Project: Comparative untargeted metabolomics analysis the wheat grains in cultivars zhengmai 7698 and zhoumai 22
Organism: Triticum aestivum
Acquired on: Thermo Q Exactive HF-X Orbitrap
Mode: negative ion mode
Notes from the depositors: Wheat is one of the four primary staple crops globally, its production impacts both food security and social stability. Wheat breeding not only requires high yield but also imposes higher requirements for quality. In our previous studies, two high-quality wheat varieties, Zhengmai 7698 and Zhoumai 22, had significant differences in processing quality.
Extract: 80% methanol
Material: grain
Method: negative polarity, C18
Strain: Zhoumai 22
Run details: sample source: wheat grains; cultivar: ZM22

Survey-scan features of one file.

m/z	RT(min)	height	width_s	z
131.034	4.79	4.6e6	9	-
417.140	4.79	4.5e6	5	1
405.140	4.79	2.3e6	6	1
1281.414	4.79	1.8e6	3	1
625.277	4.79	1.5e6	4	-
141.018	4.79	1.4e6	7	-
509.151	4.80	6.6e6	6	1
691.186	4.80	4.9e6	5	1
531.134	4.80	3.6e6	5	1
499.123	4.80	2.7e6	5	1
115.039	4.80	2.4e6	9	-
223.064	4.80	2.1e6	8	-
332.146	4.80	1.6e6	5	-
791.186	4.80	1.6e6	5	1
677.191	4.80	1.4e6	4	-
345.094	4.81	6.9e6	5	1
413.166	4.81	4.2e6	9	1
359.110	4.81	2.3e6	4	1
449.142	4.81	1.4e6	7	1
232.082	4.81	1.4e6	5	-
493.156	4.82	4.4e6	6	1
173.045	4.82	4.0e6	8	1
377.109	4.82	3.1e6	7	1
385.117	4.83	2.0e6	8	1
137.023	4.84	3.9e6	11	1
173.081	4.85	3.0e6	5	1
485.188	4.86	5.8e6	5	1
397.135	4.86	5.8e6	5	1
439.182	4.86	4.8e6	5	1
296.100	4.86	1.7e6	4	-
170.045	4.86	1.5e6	15	-
141.018	4.86	1.4e6	13	-
440.081	4.87	5.8e6	5	1
249.062	4.87	2.0e6	5	-
323.135	4.89	9.2e6	5	1
153.019	4.89	2.0e6	11	-
341.091	4.90	9.9e6	5	1
175.060	4.90	4.9e6	9	1
277.060	4.90	4.6e6	5	1
355.076	4.90	1.9e6	6	-
